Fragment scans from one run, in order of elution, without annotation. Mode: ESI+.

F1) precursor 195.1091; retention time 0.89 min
other peaks (0-15%): 55.0417; 56.0362; 67.0319; 71.0470; 72.0321; 73.0264; 77.0241; 79.0402; 84.0310; 84.0670; 85.0282; 86.0848; 86.9706; 115.0377; 122.0431; 127.0513
main peaks (15-100%): 70.0535; 98.0456

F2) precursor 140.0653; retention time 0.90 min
other peaks (0-15%): 58.9826; 69.0617; 84.0668; 89.0238; 94.0239; 98.0822; 116.0480; 125.0286
main peaks (15-100%): 52.9853; 81.0414; 96.0653; 115.0451; 118.0237

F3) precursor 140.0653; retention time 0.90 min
other peaks (0-15%): 66.0217; 69.0221
main peaks (15-100%): 51.0101; 55.0432; 58.0520; 63.0087; 65.0235; 71.0566; 77.0239; 89.0071; 89.0303; 98.0291; 98.9990; 101.0227; 104.0357; 115.0418; 117.0414; 128.0430

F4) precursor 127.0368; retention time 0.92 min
other peaks (0-15%): 55.0070; 57.9220; 69.0218; 70.9984; 78.0281; 102.0301; 102.8766
main peaks (15-100%): 51.0124; 53.0271; 54.0290; 68.9852; 77.0246

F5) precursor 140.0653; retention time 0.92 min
main peaks (15-100%): 52.9887; 55.0405; 55.9191; 56.0376; 58.0511; 67.0423; 69.0211; 69.0359; 70.0516; 72.9233; 85.0233; 87.0122; 90.0371; 96.0675; 97.0368; 99.0768; 109.9536; 122.0474

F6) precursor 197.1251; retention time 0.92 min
other peaks (0-15%): 86.0802; 91.0313; 93.0411; 100.0596; 113.0546; 132.0259; 138.0356; 146.0207; 168.9823; 179.1046; 180.0843; 184.0452
main peaks (15-100%): 70.0525; 111.0823; 113.0922; 156.9789; 169.1169; 172.0597

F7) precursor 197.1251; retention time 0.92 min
other peaks (0-15%): 68.9681; 71.0566; 84.0290; 85.0266; 110.0659; 113.0922; 124.0953; 141.0864; 141.1216; 153.0527; 154.0549; 180.0430; 180.0837; 197.1222
main peaks (15-100%): 70.0521; 72.0693; 100.0604; 169.1149

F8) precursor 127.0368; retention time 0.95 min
other peaks (0-15%): 75.0102; 85.0370; 85.9923
main peaks (15-100%): 53.0274; 55.0068; 55.0409; 56.0379; 67.0037; 70.9979; 72.0710; 77.0246; 81.0214; 96.0410; 97.0495; 101.0292; 102.0308; 103.0412; 109.0139

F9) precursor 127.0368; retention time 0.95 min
other peaks (0-15%): 55.0054; 57.0256; 60.9731; 68.9649; 101.0244; 102.0283
main peaks (15-100%): 51.0117; 53.0273; 77.0259

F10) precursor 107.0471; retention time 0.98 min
other peaks (0-15%): 50.0047; 52.0139; 55.9234; 60.9939; 62.0001; 67.0296; 68.0015; 68.0214; 68.0352; 80.0349; 81.0231; 94.0338; 96.0490
main peaks (15-100%): 51.0129; 53.0268; 55.0062; 63.0113; 77.0272

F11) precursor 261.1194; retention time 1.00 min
other peaks (0-15%): 71.0602; 107.8941; 137.0673; 151.1154; 220.0977; 235.1355; 236.1334
main peaks (15-100%): 70.0559; 71.0400; 77.0309; 107.0442; 136.0676; 198.0754; 233.1091

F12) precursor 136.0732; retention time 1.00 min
other peaks (0-15%): 53.0337; 65.0301; 72.0694; 79.0380; 80.0401; 92.0476; 108.0348; 109.0641; 111.0594; 118.0577; 120.0342; 120.0683; 122.0481
main peaks (15-100%): 81.9279; 91.0438; 94.0563; 96.0685; 119.0393

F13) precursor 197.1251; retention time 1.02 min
other peaks (0-15%): 124.0966; 137.0888; 141.1214; 154.0590
main peaks (15-100%): 70.0513; 71.0603; 72.0666; 97.0130; 112.9637; 169.1186; 180.0877

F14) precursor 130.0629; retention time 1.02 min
other peaks (0-15%): 72.0688; 90.0073; 105.0224; 106.0499; 128.0322
main peaks (15-100%): 73.0153; 77.0284; 103.0399; 105.0450; 117.0480; 117.0648

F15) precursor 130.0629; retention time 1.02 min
other peaks (0-15%): 51.0132; 58.0545; 60.0724; 71.0340; 71.0631; 78.0256; 104.0443; 105.0537
main peaks (15-100%): 77.0264; 103.0415; 128.0344

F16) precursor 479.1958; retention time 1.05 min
other peaks (0-15%): 140.0527; 192.0872; 462.1068
main peaks (15-100%): 479.1927

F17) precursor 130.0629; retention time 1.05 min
other peaks (0-15%): 77.0278; 104.0406
main peaks (15-100%): 56.9329; 73.0165; 75.0156; 84.0306; 92.0449; 103.0139; 103.0427; 105.0610; 115.0406; 117.0473

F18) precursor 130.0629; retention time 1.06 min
other peaks (0-15%): 55.9238; 59.0623; 73.0193; 79.0424; 91.0438; 102.0202; 102.9442; 116.0358
main peaks (15-100%): 51.0120; 58.0561; 71.0606; 77.0288; 103.0437; 104.0394; 105.0622; 106.0554; 117.0435; 128.0349

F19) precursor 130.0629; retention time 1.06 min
other peaks (0-15%): 50.0087; 52.0218; 59.0593; 76.0073; 78.0277; 89.0281; 93.0464; 103.0421; 115.0439; 117.0437
main peaks (15-100%): 51.0146; 58.0567; 77.0278; 90.0357

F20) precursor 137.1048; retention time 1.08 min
other peaks (0-15%): 54.0239; 68.0352; 77.0257; 109.0395; 119.0440; 121.0655; 122.0718; 123.0787
main peaks (15-100%): 53.0274; 55.0435; 56.0360; 67.0308; 70.0530; 80.0362; 89.0244; 93.0427; 94.0515

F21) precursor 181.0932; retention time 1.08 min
other peaks (0-15%): 127.1077
main peaks (15-100%): 70.0559; 98.9608; 125.0419; 127.0715; 136.0989; 153.0405; 154.0501; 163.1123

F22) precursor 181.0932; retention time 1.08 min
main peaks (15-100%): 56.0370; 58.0529; 70.0521; 82.0511; 84.0353; 120.0647; 122.0452; 125.0601; 126.0285; 127.0401; 137.0696; 153.0364; 153.0858; 154.0553; 157.0620; 164.0879; 169.0716; 179.0426

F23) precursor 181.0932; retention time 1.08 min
main peaks (15-100%): 55.0410; 56.0437; 68.0355; 69.0204; 70.0529; 71.0470; 77.0244; 84.0324; 85.0370; 91.0417; 97.0609; 116.0359; 122.0473; 125.0572; 126.0314; 127.0393; 154.0478; 168.0516

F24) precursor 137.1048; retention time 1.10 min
other peaks (0-15%): 80.0408; 94.0499
main peaks (15-100%): 55.0434; 56.0454; 67.0287; 68.0151; 69.0566; 81.0536; 82.0521; 93.0402; 96.0663; 97.0217; 97.0671; 110.0196; 110.0554; 111.0105; 122.0662; 124.0440

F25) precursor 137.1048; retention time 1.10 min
other peaks (0-15%): 106.9331
main peaks (15-100%): 51.0108; 53.0248; 55.0429; 59.9748; 62.0049; 65.0266; 77.0274; 80.0359; 82.0391; 82.0532; 121.0588

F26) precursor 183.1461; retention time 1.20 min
other peaks (0-15%): 70.0160; 110.0463; 114.0856; 126.1217; 131.0368; 143.0241; 157.0940; 166.1106; 168.0370; 181.0591
main peaks (15-100%): 70.0563; 72.0691; 109.0749; 138.1181; 144.0705; 155.1421; 156.0666; 156.1470

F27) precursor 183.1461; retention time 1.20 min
other peaks (0-15%): 71.0753; 86.0887; 114.0221; 127.0788; 130.0592; 131.0574; 139.1187; 144.0643; 154.0518; 155.1398; 156.0685; 168.0347
main peaks (15-100%): 70.0558; 138.1163

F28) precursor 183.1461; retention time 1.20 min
other peaks (0-15%): 169.0651
main peaks (15-100%): 53.0305; 55.0083; 58.0641; 61.0013; 70.0568; 77.0304; 78.0232; 91.0501; 94.0569; 103.0426; 109.0754; 115.0407; 127.0436; 128.0387; 140.0361; 154.0559; 155.0621

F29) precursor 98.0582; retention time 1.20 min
other peaks (0-15%): 54.0242; 68.0410; 80.0422; 85.0754
main peaks (15-100%): 70.0558

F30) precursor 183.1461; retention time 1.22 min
other peaks (0-15%): 60.0707; 68.0405; 72.0690; 86.0809; 98.0494; 106.0165; 110.0469; 114.0772; 128.0743; 128.9523; 156.1465; 165.1292
main peaks (15-100%): 70.0550; 127.0732; 138.1148; 139.1176; 155.1412

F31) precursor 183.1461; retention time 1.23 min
other peaks (0-15%): 55.0074; 58.0504; 68.0364; 69.0462; 71.0358; 81.0596; 82.0522; 91.0407; 94.0535; 95.0594; 96.0664; 101.0248; 127.0378; 128.0416; 129.0567; 155.0558
main peaks (15-100%): 55.0451; 70.0543

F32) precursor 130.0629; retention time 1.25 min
other peaks (0-15%): 51.0253; 52.0266; 58.0670; 60.0800; 72.0822; 73.0317; 76.0759; 79.0417; 102.0509; 104.0562; 105.0499; 105.0623; 117.0575
main peaks (15-100%): 59.0742; 77.0404; 78.0453; 103.0550; 128.0512

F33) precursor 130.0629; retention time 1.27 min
other peaks (0-15%): 52.0216; 58.0599; 78.0386; 102.0437; 103.0473
main peaks (15-100%): 51.0181; 77.0329

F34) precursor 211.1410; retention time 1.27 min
other peaks (0-15%): 71.0643; 82.0630; 98.0509; 114.0850; 141.1394; 170.0646; 186.1563; 194.1132
main peaks (15-100%): 72.0760; 86.0899; 91.0456; 140.1347; 168.1315; 169.1348; 170.0192; 185.1580; 211.1384

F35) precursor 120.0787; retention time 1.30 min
other peaks (0-15%): 51.0060; 65.0140; 91.0291; 94.0493; 95.0505; 96.0552; 118.0342
main peaks (15-100%): 77.0130; 92.0243; 93.0287; 93.0445; 103.0278

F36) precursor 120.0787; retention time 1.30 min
other peaks (0-15%): 76.9853; 78.0165; 80.0273; 92.0184; 93.0420; 102.0176; 104.0302
main peaks (15-100%): 77.0135; 91.0287; 103.0279

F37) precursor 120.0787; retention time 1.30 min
other peaks (0-15%): 49.9924; 53.0173; 66.0190; 69.0202; 78.0174; 78.0267; 92.0329; 93.0308; 104.0215; 117.0359
main peaks (15-100%): 51.0014; 65.0150; 77.0145; 91.0288

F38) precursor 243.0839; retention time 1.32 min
other peaks (0-15%): 98.0375; 120.0602; 128.0266; 143.0358; 146.0555
main peaks (15-100%): 70.0442; 77.0180; 91.0321; 103.0325; 104.0323; 116.0268; 118.0419; 130.0402; 145.0521; 157.0424; 170.0477; 172.0619; 198.0404

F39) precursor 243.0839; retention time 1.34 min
main peaks (15-100%): 50.9130; 70.0549; 91.0398; 120.0665; 123.0419; 145.0892; 172.0754; 174.1184; 185.1004; 187.0816; 189.0343; 197.1240; 198.0546; 201.0695; 214.9818; 218.1200; 219.1345; 227.0790

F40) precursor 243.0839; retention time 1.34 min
main peaks (15-100%): 70.0547; 72.0687; 91.0443; 98.0488; 120.0688; 130.0527; 145.0727; 156.0720; 172.0730; 173.0761; 174.1135; 187.0433; 197.0655; 197.1144; 198.0513; 199.0822; 200.0650; 228.0968

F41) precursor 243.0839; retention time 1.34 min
main peaks (15-100%): 70.0546; 76.0037; 77.0266; 85.0258; 91.0430; 103.0422; 104.0447; 115.0469; 116.0356; 118.0534; 143.0477; 145.0626; 154.0541; 157.0636; 170.0553; 179.0408; 198.0526; 229.9987

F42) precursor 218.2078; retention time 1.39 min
other peaks (0-15%): 68.0376; 71.0599; 89.0655; 120.0710; 152.0569; 174.1161; 174.1701
main peaks (15-100%): 57.0600; 70.0542; 71.0740; 88.0643; 102.0804; 106.0787; 121.0591; 129.0542; 173.1040; 190.0434; 200.1832

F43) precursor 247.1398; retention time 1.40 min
main peaks (15-100%): 72.0731; 91.0418; 120.0688; 137.0297; 163.1112; 167.0480; 171.1029; 172.0450; 174.1131; 180.0650; 181.0179; 193.0768; 206.0816; 215.1357; 219.1443; 220.1432; 222.0412; 232.0814

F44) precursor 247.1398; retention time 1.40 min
main peaks (15-100%): 55.0080; 57.0631; 71.0763; 81.0235; 95.0376; 109.0536; 120.0717; 122.0459; 123.1054; 140.0381; 143.0385; 144.0723; 161.0558; 163.1137; 190.0722; 195.0795; 222.0608; 231.0488

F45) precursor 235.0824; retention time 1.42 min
main peaks (15-100%): 71.0763; 119.0478; 123.0286; 123.8963; 128.0505; 131.0748; 135.0389; 143.9322; 179.0649; 190.0798; 202.0816; 207.0718; 208.9921; 209.0969; 217.0009; 217.1485

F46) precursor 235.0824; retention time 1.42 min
other peaks (0-15%): 71.0743; 84.0710; 84.9483; 88.0678; 91.0426; 99.0680; 108.0322; 115.0303; 118.0576; 120.0874; 187.1898; 208.9823; 210.1132; 218.0713; 219.0547
main peaks (15-100%): 157.0657; 206.0756; 207.0788

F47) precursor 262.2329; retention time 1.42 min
main peaks (15-100%): 102.0829; 105.0577; 159.0314; 165.0797; 194.8432; 200.1866; 201.1905; 204.0938; 219.0816; 222.1513; 234.9726; 244.2146; 246.0989; 247.1040; 248.0701

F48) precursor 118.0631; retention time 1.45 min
other peaks (0-15%): 66.0290; 67.0174; 92.0460
main peaks (15-100%): 51.0124; 63.0112; 65.0274; 89.0251; 90.0348; 91.0413

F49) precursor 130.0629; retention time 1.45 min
other peaks (0-15%): 73.0172; 103.9474; 105.0582
main peaks (15-100%): 60.9257; 67.9635; 77.0251; 103.0416; 115.0438; 128.0319

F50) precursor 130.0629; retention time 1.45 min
other peaks (0-15%): 50.9882; 52.0177; 56.0378; 58.0552; 59.0548; 64.0204; 66.0227; 74.0017; 102.0284; 103.0399
main peaks (15-100%): 51.0118; 77.0257; 78.0295

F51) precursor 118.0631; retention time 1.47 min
other peaks (0-15%): 51.0171; 58.0547; 59.0619; 79.0456; 92.0434; 92.8862; 104.0458
main peaks (15-100%): 65.0289; 77.0279; 78.0343; 91.0443; 93.0587; 103.0440

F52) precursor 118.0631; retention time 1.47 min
other peaks (0-15%): 50.0044; 52.0172; 63.0136; 66.0310; 80.0381; 89.0257; 90.0352; 103.0424; 104.0418
main peaks (15-100%): 51.0140; 58.0548; 65.0294; 67.0203; 77.0285; 78.0312; 91.0446; 92.0465

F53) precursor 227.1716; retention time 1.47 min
other peaks (0-15%): 58.0185; 69.0565; 71.0393; 71.0755; 79.0411; 87.0885; 95.0736; 98.0850; 155.1507; 168.0595; 170.0637; 175.0872; 182.1465
main peaks (15-100%): 72.0369; 86.0859; 105.0575; 114.0789; 154.1477

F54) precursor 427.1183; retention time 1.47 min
other peaks (0-15%): 140.0573; 190.0686; 263.1951; 300.0941; 301.0233; 303.1447; 335.0254; 346.0900; 354.1131; 371.1154; 380.1611; 401.0920; 409.0669; 409.1566; 410.0819; 411.1389; 411.2383
main peaks (15-100%): 427.1170

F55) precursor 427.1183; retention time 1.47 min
other peaks (0-15%): 109.0359; 145.0504; 158.9468; 253.1294; 261.0705; 263.1006; 266.0858; 269.0500; 285.1130; 288.1513; 291.0471; 295.1210; 380.1871; 395.1149; 402.2279; 409.1318; 411.0937
main peaks (15-100%): 427.1138

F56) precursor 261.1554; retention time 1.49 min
other peaks (0-15%): 72.0162; 105.0412; 116.0370; 121.0548; 148.0410; 200.0746; 216.1149; 219.1179; 234.1417; 235.1361; 246.0251; 247.0934; 247.7350; 259.1133
main peaks (15-100%): 86.0695; 120.0515; 188.1098; 233.1311

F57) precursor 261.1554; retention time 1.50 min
other peaks (0-15%): 70.0503; 72.0665; 84.0506; 91.0293; 97.0371; 97.0741; 114.0653; 121.0585; 168.0566; 170.0758; 177.0556; 189.1151; 222.0559; 233.1270; 245.0885
main peaks (15-100%): 86.0690; 120.0521; 188.1130

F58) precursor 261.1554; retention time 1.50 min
other peaks (0-15%): 58.0048; 69.0455; 90.9943; 91.0304; 92.0296; 105.0423; 114.0151; 114.0591; 115.0678; 121.0566; 137.0160; 208.0685
main peaks (15-100%): 85.0135; 86.0711; 93.0410; 103.0276; 113.0049; 120.0517

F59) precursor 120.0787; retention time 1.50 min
other peaks (0-15%): 52.0001; 67.0046; 74.9958; 92.0294; 94.0377; 94.9713
main peaks (15-100%): 51.0000; 65.0150; 77.0115; 78.0131; 91.0268

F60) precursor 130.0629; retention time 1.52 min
other peaks (0-15%): 58.0561; 62.9216; 74.0359; 85.0153; 86.0877; 89.0331; 103.0167; 104.0492; 105.0329; 116.0127
main peaks (15-100%): 59.0645; 73.0219; 77.0323; 78.0332; 95.0397; 103.0458; 105.0597; 115.0437

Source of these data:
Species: Antarctic bacteria
Instrument: Agilent QTOF
Treatment: sodium nitroprusside (SNP)
Study: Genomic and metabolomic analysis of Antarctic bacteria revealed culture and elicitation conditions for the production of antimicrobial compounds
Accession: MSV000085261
